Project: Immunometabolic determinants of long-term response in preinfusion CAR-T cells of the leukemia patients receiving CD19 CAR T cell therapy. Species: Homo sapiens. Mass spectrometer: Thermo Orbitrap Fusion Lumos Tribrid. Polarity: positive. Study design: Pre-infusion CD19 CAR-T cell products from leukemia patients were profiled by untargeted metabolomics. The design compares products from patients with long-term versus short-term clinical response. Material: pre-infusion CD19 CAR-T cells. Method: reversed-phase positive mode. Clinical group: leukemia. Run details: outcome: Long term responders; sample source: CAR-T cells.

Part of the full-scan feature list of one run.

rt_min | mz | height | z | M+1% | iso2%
12.04 | 190.1088 | 1.6e6 | - | - | -
12.04 | 149.0822 | 1.4e6 | - | - | -
12.04 | 122.0713 | 1.3e6 | - | - | -
12.04 | 170.0923 | 1.3e6 | - | - | -
12.04 | 100.5099 | 1.2e6 | - | - | -
12.04 | 177.1135 | 1.1e6 | - | - | -
12.04 | 167.1290 | 1.1e6 | - | - | -
12.04 | 139.0977 | 1.1e6 | - | - | -
12.04 | 137.0821 | 1.1e6 | - | - | -
12.04 | 155.1291 | 9.4e5 | - | - | -
12.04 | 338.3420 | 9.2e5 | 1 | 25 | -
12.04 | 110.0086 | 9.2e5 | - | - | -
12.04 | 164.1182 | 8.9e5 | - | - | -
12.04 | 129.1021 | 8.2e5 | - | - | -
12.04 | 128.0192 | 8.1e5 | - | - | -
12.04 | 109.0760 | 7.6e5 | - | - | -
12.04 | 114.1025 | 7.3e5 | - | - | -
12.04 | 175.0978 | 7.3e5 | - | - | -
12.04 | 154.0975 | 6.9e5 | - | - | -
12.04 | 125.0821 | 6.5e5 | - | - | -
12.04 | 152.1183 | 6.2e5 | - | - | -
12.04 | 181.1085 | 5.9e5 | - | - | -
12.04 | 180.1245 | 5.8e5 | - | - | -
12.04 | 194.1401 | 5.4e5 | - | - | -
12.04 | 125.1073 | 4.9e5 | - | - | -
12.04 | 148.0870 | 4.5e5 | - | - | -
12.04 | 152.9471 | 4.4e5 | - | - | -
12.04 | 128.0817 | 4.4e5 | - | - | -
12.04 | 195.1235 | 4.2e5 | - | - | -
12.04 | 142.0974 | 4.2e5 | - | - | -
12.04 | 169.1447 | 3.5e5 | - | - | -
12.04 | 156.1130 | 3.3e5 | - | - | -
12.04 | 169.0971 | 3.1e5 | - | - | -
12.04 | 266.9275 | 2.9e5 | - | - | -
12.04 | 134.0712 | 2.7e5 | - | - | -
12.04 | 154.1338 | 2.6e5 | - | - | -
12.04 | 130.0974 | 2.6e5 | - | - | -
12.04 | 466.3295 | 2.3e5 | - | - | -
12.04 | 141.1022 | 2.0e5 | - | - | -
12.04 | 238.9074 | 1.8e5 | - | - | -
12.04 | 152.0819 | 1.7e5 | - | - | -
12.04 | 200.0930 | 1.7e5 | - | - | -
12.05 | 140.9956 | 1.6e6 | - | - | -
12.05 | 239.9667 | 1.4e6 | - | - | -
12.05 | 275.9124 | 1.0e6 | - | - | -
12.05 | 143.9590 | 9.2e5 | - | - | -
12.05 | 282.9051 | 7.5e5 | - | - | -
12.05 | 111.5218 | 7.3e5 | - | - | -
12.05 | 112.9783 | 6.8e5 | - | - | -
12.05 | 154.0050 | 6.7e5 | - | - | -
12.05 | 140.9616 | 6.2e5 | - | - | -
12.05 | 143.9809 | 5.5e5 | - | - | -
12.05 | 142.9911 | 5.4e5 | - | - | -
12.05 | 291.8898 | 5.2e5 | - | - | -
12.05 | 403.8750 | 5.0e5 | - | - | -
12.05 | 257.9395 | 4.8e5 | - | - | -
12.05 | 214.9175 | 4.7e5 | - | - | -
12.05 | 165.9909 | 4.6e5 | - | - | -
12.05 | 161.9695 | 4.6e5 | - | - | -
12.05 | 181.9884 | 4.5e5 | - | - | -
12.05 | 185.9834 | 4.4e5 | - | - | -
12.05 | 300.8780 | 4.3e5 | - | - | -
12.05 | 293.8853 | 4.3e5 | - | - | -
12.05 | 314.9436 | 4.0e5 | - | - | -
12.05 | 291.9276 | 3.9e5 | - | - | -
12.05 | 145.9544 | 3.8e5 | - | - | -
12.05 | 138.0274 | 3.6e5 | - | - | -
12.05 | 270.9197 | 3.5e5 | - | - | -
12.05 | 116.9718 | 3.4e5 | - | - | -
12.05 | 188.9787 | 3.1e5 | - | - | -
12.05 | 232.9283 | 2.9e5 | - | - | -
12.05 | 100.0139 | 2.9e5 | - | - | -
12.05 | 350.8926 | 2.8e5 | - | - | -
12.05 | 334.9125 | 2.7e5 | - | - | -
12.05 | 171.0057 | 2.7e5 | - | - | -
12.05 | 368.8653 | 2.5e5 | - | - | -
12.05 | 257.9773 | 2.4e5 | - | - | -
12.05 | 277.9099 | 2.3e5 | - | - | -
12.05 | 332.9164 | 2.1e5 | - | - | -
12.05 | 513.4708 | 2.0e5 | - | - | -
12.05 | 163.9649 | 1.8e5 | - | - | -
12.05 | 144.9569 | 1.6e5 | - | - | -
12.06 | 128.1181 | 9.8e5 | - | - | -
12.06 | 223.9885 | 8.5e5 | - | - | -
12.06 | 207.0175 | 6.3e5 | - | - | -
12.06 | 399.7698 | 5.0e5 | 2 | 35 | -
12.06 | 113.0166 | 5.0e5 | - | - | -
12.06 | 112.9667 | 4.8e5 | - | - | -
12.06 | 100.0110 | 3.8e5 | - | - | -
12.06 | 140.9856 | 3.3e5 | - | - | -
12.06 | 102.5355 | 3.0e5 | - | - | -
12.06 | 129.9791 | 2.7e5 | - | - | -
12.06 | 101.5087 | 2.6e5 | - | - | -
12.06 | 209.0130 | 2.5e5 | - | - | -
12.06 | 138.9800 | 2.2e5 | - | - | -
12.06 | 271.9165 | 2.1e5 | - | - | -
12.06 | 167.9863 | 1.8e5 | - | - | -
12.07 | 139.0178 | 1.2e6 | - | - | -
12.07 | 115.9640 | 1.2e6 | - | - | -
12.07 | 165.9828 | 1.1e6 | - | - | -
12.07 | 156.9906 | 6.5e5 | - | - | -
12.07 | 117.9595 | 3.5e5 | - | - | -
12.07 | 233.9667 | 3.3e5 | - | - | -
12.07 | 235.9624 | 3.0e5 | - | - | -
12.07 | 178.9908 | 1.8e5 | - | - | -
12.07 | 101.0116 | 1.7e5 | - | - | -
12.08 | 186.9563 | 1.2e6 | - | - | -
12.08 | 113.9636 | 1.0e6 | - | - | -
12.08 | 486.4524 | 7.1e5 | - | - | -
12.08 | 132.0035 | 5.9e5 | - | - | -
12.08 | 195.9935 | 5.5e5 | - | - | -
12.08 | 147.0310 | 5.0e5 | - | - | -
12.08 | 137.9874 | 3.9e5 | - | - | -
12.08 | 150.0142 | 3.7e5 | - | - | -
12.08 | 173.0301 | 3.4e5 | - | - | -
12.08 | 111.5189 | 3.1e5 | - | - | -
12.08 | 154.9668 | 2.8e5 | - | - | -
12.08 | 126.9719 | 2.0e5 | - | - | -
12.08 | 251.9394 | 1.7e5 | - | - | -
12.08 | 149.9528 | 1.6e5 | - | - | -
12.09 | 131.1178 | 8.1e5 | - | - | -
12.09 | 116.0526 | 3.5e5 | - | - | -
12.09 | 110.0199 | 3.1e5 | - | - | -
12.09 | 199.9879 | 2.7e5 | - | - | -
12.09 | 147.1128 | 2.4e5 | - | - | -
12.09 | 200.9724 | 2.3e5 | - | - | -
12.09 | 149.0449 | 2.0e5 | - | - | -
12.10 | 163.0978 | 1.3e6 | - | - | -
12.10 | 113.0708 | 1.3e6 | - | - | -
12.10 | 123.0793 | 1.1e6 | - | - | -
12.10 | 202.1086 | 8.7e5 | - | - | -
12.10 | 139.0742 | 4.9e5 | - | - | -
12.10 | 181.1085 | 4.8e5 | - | - | -
12.10 | 166.0974 | 4.4e5 | - | - | -
12.10 | 138.0661 | 4.2e5 | - | - | -
12.10 | 161.0821 | 3.9e5 | - | - | -
12.10 | 121.0635 | 3.1e5 | - | - | -
12.10 | 178.1340 | 2.9e5 | - | - | -
12.10 | 156.0767 | 2.3e5 | - | - | -
12.10 | 120.0557 | 1.9e5 | - | - | -
12.11 | 125.0838 | 9.2e5 | - | - | -
12.11 | 123.0553 | 8.7e5 | - | - | -
12.11 | 167.0927 | 5.5e5 | - | - | -
12.11 | 176.1057 | 3.4e5 | - | - | -
12.11 | 164.1182 | 3.1e5 | - | - | -
12.11 | 149.0949 | 2.4e5 | - | - | -
12.11 | 115.0501 | 2.3e5 | - | - | -
12.11 | 112.0505 | 2.0e5 | - | - | -
12.12 | 484.4367 | 5.2e5 | - | - | -
12.12 | 790.5596 | 2.0e5 | 1 | 44 | -
12.15 | 122.0965 | 9.9e5 | - | - | -
12.15 | 112.0179 | 7.6e5 | - | - | -
12.15 | 145.0353 | 5.9e5 | - | - | -
12.15 | 100.5099 | 5.4e5 | - | - | -
12.15 | 802.6622 | 5.3e5 | - | - | -
12.15 | 139.0178 | 4.9e5 | - | - | -
12.15 | 800.6472 | 4.8e5 | 1 | 28 | -
12.16 | 146.9804 | 1.9e5 | - | - | -
12.19 | 111.0202 | 1.1e6 | - | - | -
12.20 | 176.0135 | 2.2e5 | - | - | -
12.23 | 124.0869 | 5.5e5 | - | - | -
12.23 | 130.0079 | 4.3e5 | - | - | -
12.29 | 111.0202 | 5.6e5 | - | - | -
12.32 | 130.0079 | 4.8e5 | - | - | -
12.34 | 113.1072 | 3.2e5 | 1 | 8 | -
12.35 | 172.9563 | 1.7e5 | - | - | -
12.36 | 130.0079 | 4.8e5 | - | - | -
12.37 | 137.9874 | 4.0e5 | - | - | -
12.38 | 125.9862 | 8.2e5 | - | - | -
12.38 | 115.0865 | 2.3e5 | - | - | -
12.41 | 113.1072 | 3.5e5 | - | - | -
12.46 | 130.0079 | 5.1e5 | - | - | -
12.46 | 113.1072 | 3.6e5 | - | - | -
12.48 | 199.9880 | 3.6e5 | - | - | -
12.48 | 111.0202 | 2.5e5 | - | - | -
12.48 | 169.9773 | 7.7e5 | - | - | -
12.48 | 137.9874 | 5.1e5 | - | - | -
12.48 | 130.9664 | 3.7e5 | - | - | -
12.50 | 115.0865 | 2.7e5 | - | - | -
12.54 | 111.9844 | 1.8e5 | - | - | -
12.55 | 130.9664 | 4.3e5 | - | - | -
12.57 | 113.1073 | 3.9e5 | - | - | -
12.57 | 115.0865 | 3.5e5 | - | - | -
12.60 | 126.1025 | 2.7e5 | - | - | -
12.61 | 111.0916 | 1.8e5 | - | - | -
12.63 | 131.0814 | 3.2e5 | - | - | -
12.63 | 126.1026 | 2.2e5 | - | - | -
12.66 | 154.9903 | 8.0e5 | - | - | -
12.68 | 140.0818 | 1.0e6 | 1 | 6 | -
12.68 | 127.0866 | 7.5e5 | - | - | -
12.68 | 197.1033 | 5.9e5 | - | - | -
12.68 | 115.0865 | 5.2e5 | 1 | 6 | -
12.68 | 113.0709 | 5.1e5 | - | - | -
12.68 | 129.1022 | 4.4e5 | 1 | 8 | -
12.68 | 179.0928 | 4.1e5 | 1 | 10 | -
12.68 | 131.0815 | 3.9e5 | - | - | -
12.68 | 129.0658 | 2.7e5 | - | - | -
12.69 | 173.1284 | 6.3e5 | - | - | -
12.69 | 201.1234 | 2.6e5 | - | - | -
12.72 | 143.0396 | 6.9e5 | 1 | 6 | -
12.72 | 162.9981 | 2.4e5 | - | - | -
12.73 | 115.0865 | 4.4e5 | - | - | -
12.73 | 190.9932 | 1.7e5 | - | - | -
12.75 | 303.8839 | 2.0e5 | - | - | -
12.76 | 115.0865 | 4.0e5 | - | - | -
12.76 | 124.0393 | 3.0e5 | - | - | -
12.78 | 130.0079 | 6.4e5 | - | - | -
12.78 | 113.1073 | 5.5e5 | - | - | -
12.78 | 193.9891 | 2.1e5 | - | - | -
12.79 | 128.9507 | 9.3e5 | - | - | -
12.79 | 171.9929 | 5.2e5 | - | - | -
12.84 | 126.0549 | 2.9e5 | - | - | -
12.87 | 129.0658 | 2.9e5 | - | - | -
12.88 | 116.0526 | 2.8e5 | - | - | -
12.90 | 130.0079 | 6.9e5 | - | - | -
12.91 | 129.0658 | 3.2e5 | - | - | -
12.92 | 139.9821 | 5.7e5 | - | - | -
12.94 | 176.9720 | 4.3e5 | - | - | -
12.94 | 125.0363 | 3.2e5 | - | - | -
12.95 | 130.9664 | 7.1e5 | - | - | -
13.00 | 130.9663 | 7.1e5 | - | - | -
13.00 | 141.0658 | 4.8e5 | - | - | -
13.00 | 124.0393 | 3.6e5 | - | - | -
13.01 | 113.1072 | 5.4e5 | - | - | -
13.05 | 126.0549 | 3.4e5 | - | - | -
13.06 | 141.0658 | 5.8e5 | - | - | -
13.06 | 172.9770 | 4.6e5 | - | - | -
13.06 | 127.0866 | 4.5e5 | - | - | -
13.06 | 131.9742 | 1.9e5 | - | - | -
13.07 | 113.1072 | 5.6e5 | - | - | -
13.07 | 114.0549 | 3.4e5 | - | - | -
13.08 | 115.0865 | 4.7e5 | - | - | -
13.10 | 130.9664 | 7.0e5 | - | - | -
13.10 | 129.0658 | 3.2e5 | - | - | -
13.13 | 118.0862 | 1.6e6 | - | - | -
13.13 | 141.0658 | 5.0e5 | - | - | -
13.13 | 126.0549 | 4.1e5 | - | - | -
13.14 | 130.0079 | 7.8e5 | - | - | -
13.15 | 130.0498 | 3.8e5 | - | - | -
13.15 | 156.9660 | 3.0e5 | - | - | -
13.16 | 129.0658 | 3.7e5 | - | - | -
13.17 | 113.1072 | 5.0e5 | - | - | -
13.18 | 114.0549 | 3.6e5 | - | - | -
13.19 | 463.1474 | 1.8e5 | - | - | -
13.20 | 137.1324 | 4.4e5 | - | - | -
13.20 | 129.0658 | 3.4e5 | - | - | -
13.22 | 130.0079 | 8.5e5 | - | - | -
13.22 | 113.1072 | 5.4e5 | - | - | -
13.22 | 127.0866 | 4.3e5 | - | - | -
13.23 | 102.0130 | 2.8e5 | - | - | -
13.26 | 159.1127 | 1.6e6 | - | - | -
13.26 | 113.1073 | 5.7e5 | - | - | -
13.26 | 114.0548 | 3.9e5 | - | - | -
13.27 | 115.0865 | 4.3e5 | - | - | -
13.30 | 182.9853 | 7.4e5 | - | - | -
13.30 | 130.9664 | 6.6e5 | - | - | -
13.30 | 148.9771 | 2.3e5 | - | - | -
13.31 | 129.0658 | 3.7e5 | - | - | -
13.31 | 148.0186 | 2.7e5 | - | - | -
13.32 | 139.0501 | 2.5e5 | - | - | -
13.33 | 114.0549 | 3.8e5 | - | - | -
13.33 | 114.9714 | 3.7e5 | - | - | -
13.33 | 111.0552 | 3.2e5 | - | - | -
13.35 | 130.0079 | 9.1e5 | - | - | -
13.35 | 137.1324 | 5.5e5 | - | - | -
13.37 | 115.0865 | 4.1e5 | - | - | -
13.38 | 124.0393 | 4.7e5 | - | - | -
13.38 | 129.0658 | 4.1e5 | - | - | -
13.39 | 130.9664 | 5.8e5 | - | - | -
13.40 | 141.0658 | 6.3e5 | - | - | -
13.42 | 115.0865 | 4.4e5 | - | - | -
13.42 | 137.0708 | 1.6e5 | - | - | -
13.43 | 124.0393 | 5.0e5 | - | - | -
13.44 | 130.0498 | 4.4e5 | - | - | -
13.46 | 130.0079 | 8.5e5 | - | - | -
13.46 | 115.0865 | 4.7e5 | - | - | -
13.46 | 185.0922 | 3.6e5 | - | - | -
13.46 | 178.2861 | 1.8e5 | - | - | -
13.47 | 130.0498 | 4.5e5 | - | - | -
13.47 | 187.1078 | 3.2e5 | - | - | -
13.48 | 186.9564 | 9.9e5 | - | - | -
13.48 | 113.0345 | 4.5e5 | - | - | -
13.48 | 114.0549 | 4.4e5 | - | - | -
13.49 | 128.9507 | 7.2e5 | - | - | -
13.49 | 236.9388 | 3.0e5 | - | - | -
13.54 | 128.9507 | 7.4e5 | - | - | -
13.55 | 139.0501 | 2.9e5 | - | - | -
13.56 | 124.0393 | 5.2e5 | - | - | -
13.57 | 137.1324 | 6.0e5 | - | - | -
13.57 | 113.0345 | 4.7e5 | - | - | -
13.60 | 120.0236 | 5.4e5 | - | - | -
13.60 | 115.0865 | 4.4e5 | - | - | -
13.61 | 113.1073 | 6.1e5 | - | - | -
13.61 | 130.0498 | 4.9e5 | - | - | -
13.61 | 126.0549 | 4.7e5 | - | - | -
13.63 | 130.0079 | 8.1e5 | - | - | -
13.63 | 137.1324 | 6.5e5 | - | - | -
13.63 | 127.0390 | 4.7e5 | - | - | -
13.64 | 171.0763 | 3.6e5 | - | - | -
13.64 | 139.9632 | 1.8e5 | - | - | -
13.64 | 178.2856 | 1.7e5 | - | - | -
13.66 | 128.9507 | 6.7e5 | - | - | -
13.66 | 200.9722 | 4.2e5 | - | - | -
13.67 | 114.0549 | 4.9e5 | - | - | -
13.67 | 129.0658 | 4.5e5 | - | - | -
13.67 | 462.1467 | 4.3e5 | - | - | -
13.68 | 127.0866 | 4.2e5 | - | - | -
13.69 | 241.1983 | 1.5e6 | - | - | -
13.69 | 178.2834 | 2.2e5 | - | - | -
13.70 | 329.0053 | 5.7e5 | - | - | -
13.72 | 137.1324 | 6.3e5 | - | - | -
13.75 | 128.9507 | 6.3e5 | - | - | -
13.75 | 159.0764 | 1.8e5 | - | - | -
13.76 | 327.0083 | 6.4e5 | - | - | -
13.76 | 130.0498 | 5.7e5 | - | - | -
13.76 | 122.0193 | 2.8e5 | - | - | -
13.76 | 183.1745 | 1.7e5 | - | - | -
13.78 | 116.0705 | 2.4e5 | - | - | -
13.78 | 137.0708 | 1.6e5 | - | - | -
13.79 | 137.1324 | 7.1e5 | - | - | -
13.81 | 113.0345 | 5.6e5 | - | - | -
13.81 | 115.0865 | 4.5e5 | - | - | -
13.81 | 178.2850 | 2.1e5 | - | - | -
13.82 | 139.9821 | 1.2e6 | - | - | -
13.82 | 128.9507 | 5.8e5 | - | - | -
13.84 | 111.0552 | 3.6e5 | - | - | -
13.84 | 242.2016 | 2.4e5 | - | - | -
13.86 | 115.0501 | 3.5e5 | - | - | -
13.86 | 244.2456 | 1.9e5 | - | - | -
13.86 | 120.0556 | 1.8e5 | - | - | -
13.87 | 137.1324 | 7.1e5 | - | - | -
13.87 | 127.0389 | 4.9e5 | 1 | 13 | -
13.87 | 131.0523 | 3.0e5 | - | - | -
13.89 | 115.0865 | 5.1e5 | - | - | -
13.90 | 128.9507 | 6.2e5 | - | - | -
13.90 | 170.0811 | 4.3e5 | - | - | -
13.90 | 167.0895 | 2.6e5 | - | - | -
13.90 | 126.1365 | 2.3e5 | - | - | -
13.91 | 141.0658 | 7.1e5 | - | - | -
13.91 | 124.0393 | 5.6e5 | - | - | -
13.91 | 125.0363 | 5.3e5 | - | - | -
13.91 | 173.0920 | 3.5e5 | - | - | -
13.93 | 137.1324 | 7.3e5 | - | - | -
13.93 | 270.2423 | 3.0e5 | - | - | -
13.96 | 130.0079 | 7.2e5 | - | - | -
13.96 | 171.1379 | 2.1e5 | - | - | -
13.98 | 124.0393 | 5.8e5 | - | - | -
13.98 | 159.9691 | 5.8e5 | - | - | -
13.98 | 150.0142 | 2.4e5 | - | - | -
13.98 | 149.0234 | 1.7e5 | - | - | -
13.99 | 137.1324 | 7.7e5 | - | - | -
13.99 | 429.0887 | 4.8e5 | 1 | 41 | -
14.01 | 169.0607 | 1.6e5 | - | - | -
14.02 | 130.0498 | 6.3e5 | - | - | -
14.02 | 129.0658 | 4.7e5 | - | - | -
14.02 | 135.9453 | 4.2e5 | - | - | -
14.02 | 141.0910 | 2.2e5 | - | - | -
14.02 | 132.1212 | 1.8e5 | - | - | -
14.02 | 156.0655 | 1.6e5 | - | - | -
14.03 | 125.0363 | 4.8e5 | - | - | -
14.03 | 160.1161 | 1.7e5 | - | - | -
14.04 | 183.0765 | 1.7e5 | - | - | -
14.05 | 137.1324 | 7.8e5 | - | - | -
14.05 | 178.2841 | 2.2e5 | - | - | -
14.06 | 126.0549 | 5.6e5 | - | - | -
14.06 | 145.1336 | 2.6e5 | - | - | -
14.06 | 165.0658 | 1.6e5 | - | - | -
14.07 | 130.0079 | 7.4e5 | - | - | -
14.07 | 113.1072 | 6.4e5 | - | - | -
14.07 | 129.0658 | 5.0e5 | - | - | -
14.07 | 120.0236 | 4.7e5 | - | - | -
14.07 | 110.0086 | 2.0e5 | - | - | -
14.09 | 115.0865 | 4.7e5 | - | - | -
14.09 | 157.0972 | 4.2e5 | - | - | -
14.10 | 125.9862 | 4.9e5 | - | - | -
14.10 | 111.0552 | 4.1e5 | - | - | -
14.12 | 128.9507 | 5.4e5 | - | - | -
14.13 | 139.0501 | 3.8e5 | - | - | -
14.14 | 126.0549 | 5.2e5 | - | - | -
14.14 | 114.0549 | 4.7e5 | - | - | -
14.14 | 137.0650 | 3.7e5 | - | - | -
14.14 | 155.0703 | 2.1e5 | - | - | -
14.15 | 137.1324 | 8.3e5 | 1 | 16 | -
14.15 | 124.0393 | 5.8e5 | - | - | -
14.15 | 135.1168 | 2.5e5 | - | - | -
14.15 | 142.0499 | 2.1e5 | - | - | -
14.15 | 137.0709 | 1.8e5 | - | - | -
14.17 | 155.0815 | 4.9e5 | - | - | -
14.17 | 128.0706 | 2.3e5 | - | - | -
14.19 | 519.1388 | 7.1e5 | - | - | -
14.19 | 141.0658 | 7.1e5 | - | - | -
14.20 | 113.1072 | 6.0e5 | - | - | -
14.20 | 132.0655 | 3.6e5 | - | - | -
14.21 | 153.0659 | 2.7e5 | - | - | -
14.21 | 185.1537 | 1.8e5 | - | - | -
14.22 | 447.1180 | 4.0e5 | - | - | -
14.22 | 113.0596 | 2.4e5 | - | - | -
14.23 | 109.1011 | 3.5e5 | - | - | -
14.24 | 127.0390 | 5.9e5 | - | - | -
14.25 | 116.9661 | 3.5e5 | - | - | -
